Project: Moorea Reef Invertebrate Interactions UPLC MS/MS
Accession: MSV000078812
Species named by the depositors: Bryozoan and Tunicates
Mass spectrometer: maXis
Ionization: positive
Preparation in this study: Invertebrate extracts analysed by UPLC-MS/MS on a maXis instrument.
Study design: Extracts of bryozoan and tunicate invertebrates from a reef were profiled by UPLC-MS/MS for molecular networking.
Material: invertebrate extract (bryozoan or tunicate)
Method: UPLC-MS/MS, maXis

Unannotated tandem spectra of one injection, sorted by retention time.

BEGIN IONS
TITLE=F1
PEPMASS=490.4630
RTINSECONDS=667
158.9602 37
162.9381 28
216.9162 29
223.0919 24
226.9537 33
339.2022 28
401.3003 25
415.2695 25
488.3789 28
490.4588 100
END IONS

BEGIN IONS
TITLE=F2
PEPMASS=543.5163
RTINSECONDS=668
67.0966 59
135.0008 54
213.1173 54
256.2628 100
257.2668 78
287.2009 60
291.1683 61
312.3079 87
539.8380 55
541.4959 61
END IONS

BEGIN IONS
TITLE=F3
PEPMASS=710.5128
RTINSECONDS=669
164.0079 87
226.9507 80
331.2019 41
397.3410 58
570.4971 42
663.4517 52
667.4638 100
670.4146 46
708.6108 44
710.5137 64
END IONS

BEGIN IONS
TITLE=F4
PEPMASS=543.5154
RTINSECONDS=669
158.9653 31
202.0483 22
218.0467 22
256.2567 23
283.2639 34
312.3027 22
420.7429 22
453.2472 25
540.5247 29
543.5123 100
END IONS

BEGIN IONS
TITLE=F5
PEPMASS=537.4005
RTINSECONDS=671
123.0418 39
256.2639 45
280.1831 33
286.3121 41
311.2906 55
351.1416 42
365.2724 38
380.1317 34
534.3680 40
535.5081 100
END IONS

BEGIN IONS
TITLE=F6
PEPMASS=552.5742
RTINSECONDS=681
158.9627 40
226.9499 27
268.2993 100
269.3023 37
286.3077 37
296.3244 35
311.2946 37
485.3783 38
550.6245 79
552.5750 55
END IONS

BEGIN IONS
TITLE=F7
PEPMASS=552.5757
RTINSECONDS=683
177.1165 20
181.0798 22
264.2684 31
268.2948 100
269.3109 25
282.2746 21
311.2956 74
312.2982 30
550.3384 24
552.5749 44
END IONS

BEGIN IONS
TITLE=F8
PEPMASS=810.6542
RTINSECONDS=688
184.0735 88
226.9553 73
257.2280 59
274.2504 100
275.2414 80
276.2391 79
292.2549 81
356.3507 67
631.5801 53
792.6167 59
END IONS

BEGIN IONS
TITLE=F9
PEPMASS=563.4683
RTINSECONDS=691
158.9635 27
199.1475 9
226.9508 100
277.1788 9
284.8741 9
362.9350 12
394.0000 10
423.9942 9
431.1833 10
563.4642 47
END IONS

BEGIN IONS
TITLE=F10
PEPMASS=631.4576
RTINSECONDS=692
131.0829 9
158.9670 13
175.1457 10
226.9509 100
227.9553 15
563.4668 63
564.4649 34
569.4886 10
628.6063 12
629.5410 23
END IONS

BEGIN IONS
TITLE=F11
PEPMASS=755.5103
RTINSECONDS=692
146.9817 18
208.2219 15
359.2555 20
361.2683 15
446.3267 16
619.5284 100
620.5352 41
621.5289 22
743.5101 18
753.6562 15
END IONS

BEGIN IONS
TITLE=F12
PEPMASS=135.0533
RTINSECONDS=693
106.0640 31
107.0701 24
112.0390 4
117.9573 29
119.0529 18
119.8855 34
120.0809 58
120.1034 37
121.0877 100
END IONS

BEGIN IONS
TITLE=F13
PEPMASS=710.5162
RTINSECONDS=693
164.0067 39
337.2682 46
547.5112 63
569.4998 38
647.5648 43
663.4501 40
667.4744 100
668.4791 54
707.4974 40
707.5308 43
END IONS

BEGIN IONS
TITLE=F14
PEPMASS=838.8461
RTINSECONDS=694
159.0873 11
163.0731 13
226.9507 55
294.9365 22
362.9280 60
430.9128 100
432.9141 14
498.9008 29
567.9158 14
767.4649 15
END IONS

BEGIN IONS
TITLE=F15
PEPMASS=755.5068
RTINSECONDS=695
116.0811 17
146.9816 16
165.0807 16
169.0448 16
184.0721 21
293.2704 17
360.2573 18
619.5336 100
620.5287 27
621.5333 25
END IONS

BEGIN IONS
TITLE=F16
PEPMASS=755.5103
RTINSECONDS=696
158.9634 46
184.0739 54
209.1353 28
226.9525 27
352.9079 27
619.5280 100
619.5955 44
620.5267 42
621.5292 27
700.5761 30
END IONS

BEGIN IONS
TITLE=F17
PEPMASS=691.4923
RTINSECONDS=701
184.0716 52
185.0744 35
226.9485 37
293.2869 40
311.2549 100
313.2718 40
325.2857 42
623.4963 77
624.4976 84
625.5093 40
END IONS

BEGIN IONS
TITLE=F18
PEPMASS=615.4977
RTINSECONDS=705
145.1089 37
199.1526 37
249.2152 36
277.1383 43
311.2526 39
312.3209 100
339.2721 39
550.5897 39
612.5969 57
613.5950 38
END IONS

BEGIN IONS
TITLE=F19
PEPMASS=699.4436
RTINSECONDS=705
158.9642 23
165.8863 9
226.9497 100
294.9419 12
362.9272 29
430.9050 9
443.4520 9
563.4671 10
564.4745 13
696.5299 8
END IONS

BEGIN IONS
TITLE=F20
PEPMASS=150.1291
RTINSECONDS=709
119.0572 28
120.0838 26
123.0927 36
131.0533 34
133.0757 100
135.1038 74
135.1307 43
136.1012 37
147.0950 37
150.1307 47
END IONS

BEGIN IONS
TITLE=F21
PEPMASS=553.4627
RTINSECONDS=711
226.9490 45
238.2606 19
253.2724 18
286.3063 24
418.3558 22
459.0374 20
550.6331 27
551.3568 24
551.6332 32
553.4560 100
END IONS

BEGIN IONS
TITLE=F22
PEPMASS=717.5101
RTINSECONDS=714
184.0729 43
226.9491 68
339.2883 100
359.2566 83
362.9202 54
364.2583 73
378.2723 57
649.5120 66
650.5092 54
714.5352 46
END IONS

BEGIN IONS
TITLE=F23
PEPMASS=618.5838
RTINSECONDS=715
279.2414 19
281.3059 22
311.2914 100
312.3246 62
313.3253 36
338.3402 92
339.3391 25
615.4955 34
616.5182 19
616.5717 23
END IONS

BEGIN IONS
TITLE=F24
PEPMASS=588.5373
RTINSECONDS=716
179.1046 34
198.2192 29
233.1281 38
254.0616 34
307.1783 30
313.3032 62
560.5635 41
580.0306 30
585.3691 32
588.5286 100
END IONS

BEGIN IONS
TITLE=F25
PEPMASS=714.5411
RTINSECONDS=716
95.0854 55
226.9494 52
339.2853 54
361.2694 38
378.2713 41
379.9279 40
649.4725 42
649.5104 100
655.4633 43
668.4632 47
END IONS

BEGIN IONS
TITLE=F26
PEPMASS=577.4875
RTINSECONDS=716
92.9391 39
195.0953 38
226.9501 54
227.9520 38
266.2936 54
376.9857 38
574.4348 40
575.2693 38
575.3903 56
577.4855 100
END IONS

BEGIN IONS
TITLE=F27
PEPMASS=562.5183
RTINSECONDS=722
90.9784 12
107.0432 9
158.9635 16
226.9541 100
227.9520 9
237.1724 10
263.1998 13
279.1521 10
314.3062 9
562.5136 17
END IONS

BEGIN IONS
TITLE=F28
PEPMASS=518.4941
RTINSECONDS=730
128.1189 16
158.9667 16
226.9517 19
291.1654 20
294.9209 16
325.1314 17
513.8688 17
515.4480 24
516.4510 20
518.4920 100
END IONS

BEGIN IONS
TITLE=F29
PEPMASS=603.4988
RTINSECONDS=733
158.9571 45
176.8913 49
223.0831 46
226.9481 65
257.0851 41
307.1429 46
332.9128 39
362.9279 100
493.5891 40
601.3321 40
END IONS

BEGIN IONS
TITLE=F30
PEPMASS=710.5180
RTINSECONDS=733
109.1024 53
150.9795 46
311.9265 50
333.2431 73
572.5077 48
655.4649 97
663.4504 69
667.4812 54
669.4728 48
707.5555 100
END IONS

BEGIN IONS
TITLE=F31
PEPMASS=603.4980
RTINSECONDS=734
100.1131 26
158.9639 45
219.1053 35
226.9456 100
240.8834 30
249.1961 34
270.2807 29
430.9208 31
431.3057 27
561.4135 25
END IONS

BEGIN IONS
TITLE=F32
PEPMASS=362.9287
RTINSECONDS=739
107.0739 27
121.9696 19
134.1057 24
158.9646 100
193.0972 17
219.1172 15
226.9551 24
275.1783 23
311.0490 15
314.9055 15
END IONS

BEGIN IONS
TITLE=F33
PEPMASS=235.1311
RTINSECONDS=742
121.0443 29
162.1215 48
187.8542 41
189.8741 11
209.8739 100
232.1083 54
END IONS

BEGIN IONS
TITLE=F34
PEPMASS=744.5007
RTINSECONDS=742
164.0041 85
184.0714 100
242.9276 32
270.9774 34
579.5648 23
599.5382 31
683.4966 24
701.4460 100
702.4468 27
744.4916 62
END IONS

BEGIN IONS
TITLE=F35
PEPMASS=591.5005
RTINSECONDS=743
146.9763 32
238.0211 33
247.1250 34
262.2514 34
283.2539 36
311.2904 39
312.3243 100
379.2823 34
549.3950 32
589.3692 45
END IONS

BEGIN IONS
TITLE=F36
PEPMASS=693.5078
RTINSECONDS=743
184.0720 100
226.1443 18
226.9475 34
294.9545 21
296.1664 20
625.5170 51
625.6772 18
626.6228 19
690.4439 18
690.5972 24
END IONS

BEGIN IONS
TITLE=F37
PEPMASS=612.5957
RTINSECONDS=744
221.1148 38
264.2619 77
270.1941 47
282.2792 100
290.2933 37
300.2912 40
594.5692 44
595.5859 52
596.5793 42
610.6394 40
END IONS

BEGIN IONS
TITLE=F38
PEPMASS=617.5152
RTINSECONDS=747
166.1322 61
205.1987 65
216.9351 60
282.7655 58
305.1697 56
311.3086 67
362.2372 53
403.3230 63
559.4154 56
615.5766 100
END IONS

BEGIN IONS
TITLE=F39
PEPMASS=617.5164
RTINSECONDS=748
210.8326 33
277.2674 32
311.2970 43
312.3482 27
407.2753 30
586.5436 30
615.3575 36
615.4611 34
615.5862 33
617.5073 100
END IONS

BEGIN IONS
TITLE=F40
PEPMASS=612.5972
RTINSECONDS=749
146.9837 68
201.1589 71
223.0950 79
224.2403 89
250.2564 100
254.2413 92
264.2654 69
266.2543 82
286.2850 81
555.5290 85
END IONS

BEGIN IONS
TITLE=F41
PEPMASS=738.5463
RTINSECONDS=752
73.0813 40
164.0079 52
181.0527 60
184.0722 58
226.9498 100
253.0711 56
362.9245 76
575.5402 57
591.4716 49
738.5439 57
END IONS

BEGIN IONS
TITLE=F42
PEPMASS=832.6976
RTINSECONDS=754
158.9593 54
226.9470 100
264.1366 30
362.9292 46
422.8737 57
430.9146 50
653.6400 31
670.6393 42
756.6265 34
761.5419 61
END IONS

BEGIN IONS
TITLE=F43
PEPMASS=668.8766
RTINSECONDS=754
158.9649 73
159.9715 25
226.9501 46
312.3278 23
362.9255 26
363.2154 23
430.9115 73
536.7245 23
666.5082 24
666.6354 100
END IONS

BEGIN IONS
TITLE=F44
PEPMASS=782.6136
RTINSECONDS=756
184.0742 100
226.9500 73
253.0684 34
329.2436 21
362.9294 25
643.5233 21
685.5900 23
720.8412 22
779.6763 29
780.5853 55
END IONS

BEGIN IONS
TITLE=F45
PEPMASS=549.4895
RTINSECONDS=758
226.9501 21
230.9225 19
235.1459 22
261.0263 22
279.1522 22
294.9244 19
515.3127 21
546.3967 19
547.8729 22
549.4872 100
END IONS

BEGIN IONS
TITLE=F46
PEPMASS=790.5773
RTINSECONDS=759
184.0718 45
192.0485 25
226.9497 33
362.9239 33
498.8961 18
585.5392 19
729.4827 43
731.5027 100
732.5018 34
790.5682 65
END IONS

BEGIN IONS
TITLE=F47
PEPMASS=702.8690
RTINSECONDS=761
108.0352 6
158.9644 19
226.9506 100
227.9549 6
253.1050 6
294.9412 18
362.9276 35
363.9303 7
430.9118 20
563.5358 7
END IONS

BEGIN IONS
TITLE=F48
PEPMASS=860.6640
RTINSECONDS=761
226.9508 46
303.1963 35
430.9129 36
500.3603 41
574.3345 39
585.5137 38
790.5751 54
791.5587 100
857.5447 56
857.8099 38
END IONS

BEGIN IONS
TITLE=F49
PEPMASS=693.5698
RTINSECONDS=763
162.0992 15
170.0937 19
184.0742 35
226.9485 43
366.9093 15
417.2997 15
510.5562 15
538.0710 16
628.6278 16
693.5663 100
END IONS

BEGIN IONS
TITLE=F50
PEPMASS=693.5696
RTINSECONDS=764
158.9690 44
184.0715 100
216.9189 68
218.9171 39
226.9518 68
293.2765 51
315.2726 34
352.8932 55
420.8860 39
538.5933 50
END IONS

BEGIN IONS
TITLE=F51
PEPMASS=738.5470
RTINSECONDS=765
97.0671 42
127.1527 43
158.9609 47
164.0074 100
184.0696 57
226.9460 92
362.9191 93
430.9143 60
695.4871 82
738.5419 61
END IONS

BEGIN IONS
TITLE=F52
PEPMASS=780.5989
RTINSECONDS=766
184.0729 100
185.0800 14
226.9502 22
362.9188 14
362.9721 14
454.2729 16
601.0153 14
643.5262 15
714.5269 14
723.4915 16
END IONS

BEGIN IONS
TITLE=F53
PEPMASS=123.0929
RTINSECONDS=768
95.0564 36
105.9288 37
106.0647 84
107.0747 100
110.8526 41
120.0833 45
121.0924 67
123.0904 31
END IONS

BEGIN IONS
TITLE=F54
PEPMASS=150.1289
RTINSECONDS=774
69.9713 62
108.0827 58
118.0537 46
120.0791 48
121.0889 50
132.0797 100
133.0782 51
134.0955 54
134.9639 58
135.1029 47
END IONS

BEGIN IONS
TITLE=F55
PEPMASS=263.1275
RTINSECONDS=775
122.0974 49
154.1516 13
219.8575 27
229.8476 33
235.1280 32
239.8489 100
243.0562 37
263.1260 57
END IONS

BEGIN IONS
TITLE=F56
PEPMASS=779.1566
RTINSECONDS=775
49.9064 8
92.9546 8
184.0728 100
185.0754 13
226.9504 34
362.9286 9
643.5297 10
714.5441 16
775.5384 9
775.5757 9
END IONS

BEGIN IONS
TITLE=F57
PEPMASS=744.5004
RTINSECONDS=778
120.9700 35
158.9615 43
164.0073 35
184.0705 100
226.9505 55
604.5455 31
679.6030 33
701.4578 97
740.6239 36
742.5899 31
END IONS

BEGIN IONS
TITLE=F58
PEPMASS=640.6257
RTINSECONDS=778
158.9630 26
174.9340 14
226.9499 36
311.2934 18
312.3259 28
359.2606 14
411.2508 14
505.8696 13
580.5091 15
640.6194 100
END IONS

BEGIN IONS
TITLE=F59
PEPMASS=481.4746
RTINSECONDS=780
135.0056 29
216.9207 34
240.2312 83
241.2359 34
242.2476 100
298.3017 29
299.1611 27
451.4674 33
465.2419 42
481.4692 29
END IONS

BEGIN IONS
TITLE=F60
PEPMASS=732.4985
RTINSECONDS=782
146.9864 27
158.9621 26
184.0793 26
226.9498 100
227.9521 29
339.2885 42
358.1537 26
450.8423 24
689.4593 33
728.9868 24
END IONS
